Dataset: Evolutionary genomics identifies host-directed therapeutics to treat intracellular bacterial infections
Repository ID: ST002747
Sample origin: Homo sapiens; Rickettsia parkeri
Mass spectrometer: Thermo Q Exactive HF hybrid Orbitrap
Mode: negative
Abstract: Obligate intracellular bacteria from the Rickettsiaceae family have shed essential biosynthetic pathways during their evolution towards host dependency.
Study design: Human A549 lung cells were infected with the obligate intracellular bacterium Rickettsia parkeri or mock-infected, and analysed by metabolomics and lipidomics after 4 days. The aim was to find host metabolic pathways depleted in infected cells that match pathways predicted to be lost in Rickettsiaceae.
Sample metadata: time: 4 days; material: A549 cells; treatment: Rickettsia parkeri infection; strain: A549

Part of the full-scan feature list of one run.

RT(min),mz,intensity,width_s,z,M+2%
2.08,387.275,1.7e6,3,1,-
2.08,373.259,6.6e5,3,1,-
2.08,466.293,3.5e5,3,1,-
2.08,370.260,1.9e5,3,-,-
2.10,566.383,1.2e6,4,1,7
2.10,552.368,9.5e5,4,1,7
2.10,530.287,1.8e5,3,-,-
2.12,634.373,2.6e5,5,1,-
2.14,544.303,3.8e5,7,-,-
2.14,301.788,2.1e5,3,-,-
2.14,417.224,1.8e5,4,-,-
2.15,464.315,3.6e5,5,1,-
2.15,255.224,3.2e5,3,-,-
2.15,447.275,3.5e5,3,1,-
2.16,461.291,6.0e5,3,-,-
2.16,437.246,3.4e5,3,1,34
2.17,529.281,2.5e5,3,-,-
2.17,543.297,4.7e5,3,-,-
2.18,373.259,7.0e5,3,1,-
2.18,363.231,4.1e5,3,1,34
2.20,534.321,4.7e5,5,1,-
2.20,371.220,4.3e5,3,1,-
2.20,301.793,1.9e5,4,-,-
2.21,388.210,2.5e5,3,-,-
2.21,385.236,9.4e5,3,1,-
2.21,241.217,7.9e5,7,1,-
2.21,453.224,2.7e5,2,-,-
2.21,259.243,2.1e5,3,-,-
2.21,488.284,1.9e5,2,-,-
2.22,467.239,3.5e5,3,1,-
2.22,635.509,3.4e5,3,1,-
2.22,399.221,2.1e5,3,-,-
2.25,450.299,4.1e5,4,1,-
2.25,532.305,3.1e5,8,1,-
2.27,420.276,3.1e5,3,1,-
2.28,423.275,1.1e6,3,1,-
2.28,413.246,8.0e5,3,1,32
2.28,523.324,3.6e5,3,1,-
2.28,556.305,1.9e5,3,1,-
2.30,582.378,1.8e5,3,1,-
2.30,349.242,3.5e5,3,1,-
2.30,616.363,1.8e5,3,1,-
2.32,530.325,4.1e5,3,-,-
2.36,480.346,1.9e5,4,1,-
2.36,399.275,2.3e5,4,1,-
2.37,291.233,1.5e6,3,1,-
2.37,494.362,2.5e5,3,1,-
2.37,413.291,4.5e5,4,1,-
2.38,361.236,2.1e5,4,1,-
2.39,450.299,6.0e5,3,1,-
2.48,434.258,2.0e5,3,-,-
2.50,508.340,6.2e5,3,1,-
2.50,650.366,4.0e5,3,1,-
2.50,558.334,2.4e5,3,1,40
2.50,664.382,4.3e5,3,1,-
2.50,585.353,2.4e5,3,-,-
2.51,565.363,5.5e5,3,1,-
2.53,361.236,2.9e5,3,-,-
2.53,506.325,2.1e5,4,-,-
2.53,411.252,1.8e5,3,-,-
2.53,301.788,1.8e5,6,-,-
2.55,463.289,1.1e6,3,1,-
2.55,538.268,2.5e5,4,-,-
2.55,393.295,1.8e5,6,-,-
2.56,562.313,1.4e6,4,1,-
2.56,548.297,8.1e5,3,1,-
2.56,961.628,1.8e5,3,-,-
2.56,644.317,4.6e5,3,1,-
2.56,983.610,2.2e5,3,-,-
2.56,653.537,2.0e5,7,-,-
2.56,630.301,3.6e5,3,1,-
2.57,565.288,3.5e5,4,1,-
2.57,399.275,2.5e5,4,-,-
2.57,389.247,1.9e5,3,-,-
2.58,558.320,1.0e6,3,1,8
2.58,586.352,1.8e5,4,-,-
2.58,413.291,5.7e5,4,1,-
2.61,423.278,4.5e5,4,1,-
2.62,418.300,2.0e5,3,-,-
2.65,608.394,3.7e5,4,-,-
2.65,594.378,2.8e5,4,-,-
2.65,327.290,2.8e5,3,1,-
2.68,463.307,2.7e5,3,1,-
2.70,439.307,8.6e5,4,1,-
2.70,317.248,4.0e5,3,1,-
2.70,425.291,4.0e5,5,1,-
2.70,415.262,3.0e5,3,1,34
2.72,387.252,2.1e5,4,-,-
2.72,545.354,4.8e5,4,1,-
2.72,527.343,2.7e5,4,1,-
2.73,506.325,3.5e5,4,1,-
2.79,600.368,3.9e5,3,1,-
2.80,552.367,1.4e6,3,1,-
2.80,372.275,3.6e5,3,-,-
2.81,566.383,1.8e6,3,1,-
2.81,375.275,1.7e6,3,1,-
2.81,365.246,1.6e6,3,1,-
2.81,381.337,6.3e5,5,-,-
2.81,549.368,2.8e5,2,-,-
2.81,492.346,2.4e5,2,-,-
2.82,585.510,8.1e5,2,1,-
2.82,444.315,5.9e5,2,-,-
2.83,463.328,1.1e6,4,-,-
2.83,405.223,7.4e5,3,-,-
2.83,615.458,5.8e5,3,-,-
2.83,413.222,5.5e5,3,-,-
2.83,578.347,5.2e5,6,-,-
2.83,236.105,4.6e5,6,-,-
2.83,508.349,2.5e5,3,-,-
2.84,419.239,1.2e6,3,-,-
2.84,695.312,1.1e6,3,-,-
2.84,587.508,1.1e6,3,1,-
2.84,681.296,1.1e6,2,1,-
2.84,491.359,6.7e5,5,-,-
2.84,417.322,5.4e5,6,-,-
2.84,351.221,5.0e5,1,-,-
2.84,221.154,3.2e5,4,-,-
2.84,298.130,3.0e5,6,-,-
2.84,323.220,9.5e5,3,-,-
2.84,449.312,5.4e5,4,-,-
2.84,228.070,4.8e5,8,-,-
2.84,473.282,4.4e5,4,-,-
2.85,637.524,1.2e6,4,-,-
2.85,635.527,1.0e6,3,-,-
2.85,301.788,8.5e5,3,-,-
2.85,401.236,4.7e5,3,-,-
2.85,297.243,4.0e5,10,-,-
2.85,309.280,3.6e5,13,-,-
2.85,481.331,3.0e5,4,-,-
2.86,506.377,4.1e5,6,-,-
2.86,297.153,3.9e5,4,-,-
2.86,301.794,1.5e6,4,-,-
2.86,611.505,1.4e6,3,-,-
2.86,685.542,1.3e6,2,1,-
2.86,373.236,1.2e6,3,-,-
2.86,469.254,6.5e5,3,-,-
2.86,490.299,5.7e5,3,-,-
2.87,339.233,1.6e6,3,1,-
2.87,442.281,7.2e5,3,-,-
2.87,390.226,6.3e5,3,-,-
2.87,638.527,6.2e5,3,-,-
2.88,554.383,1.5e6,3,1,-
2.88,549.293,4.8e5,4,-,-
2.89,546.318,1.7e6,4,1,-
2.89,463.289,7.2e5,3,-,-
2.89,532.303,6.8e5,3,-,-
2.89,628.322,5.1e5,2,-,-
2.89,337.275,4.0e5,2,-,-
2.90,614.306,3.0e5,3,-,-
2.91,293.249,9.5e5,5,1,-
2.91,718.419,3.1e5,2,-,-
2.91,655.422,3.0e5,2,-,-
2.91,427.321,1.1e6,3,1,-
2.95,466.330,1.6e6,3,1,-
2.95,484.306,6.6e5,3,1,-
2.95,548.335,2.5e5,3,-,-
2.95,441.278,2.2e5,5,-,-
2.95,451.306,2.0e5,4,-,-
2.97,418.281,2.6e5,3,-,-
2.97,398.291,1.7e6,3,1,-
2.97,611.526,1.8e5,2,-,-
2.99,637.542,1.5e6,3,1,18
2.99,651.522,2.3e5,3,-,-
2.99,271.228,2.1e5,3,-,-
3.00,293.249,1.6e6,3,1,-
3.00,490.331,5.0e5,5,-,-
3.01,377.236,1.2e6,4,-,-
3.01,368.247,3.9e5,8,-,-
3.02,445.255,1.5e6,4,1,-
3.02,585.487,1.1e6,3,1,-
3.02,327.254,6.5e5,4,-,-
3.02,527.258,6.0e5,3,-,-
3.02,481.331,3.5e5,6,-,-
3.02,461.229,2.5e5,5,-,-
3.02,379.225,2.1e5,3,-,-
3.02,349.236,1.5e6,4,1,-
3.02,294.179,5.4e5,6,-,-
3.02,439.238,5.1e5,4,-,-
3.02,685.563,4.8e5,3,-,-
3.02,366.226,4.7e5,3,-,-
3.02,513.242,4.6e5,3,-,-
3.02,369.301,4.5e5,3,-,-
3.02,749.494,3.6e5,3,-,-
3.02,279.932,3.5e5,4,-,-
3.02,727.611,3.4e5,4,-,-
3.02,521.240,2.2e5,6,-,-
3.03,667.490,9.6e5,3,1,-
3.03,431.239,7.9e5,5,-,-
3.03,301.788,5.7e5,5,-,-
3.03,358.151,4.4e5,6,-,-
3.03,280.236,3.0e5,10,-,-
3.03,221.154,2.8e5,6,-,-
3.03,473.283,2.5e5,7,-,-
3.04,367.244,1.6e6,10,-,-
3.04,508.349,6.0e5,6,1,-
3.04,236.105,5.1e5,4,-,-
3.04,267.233,3.9e5,9,-,-
3.04,422.350,3.8e5,3,-,-
3.04,393.284,2.7e5,2,-,-
3.04,299.259,2.5e5,4,-,-
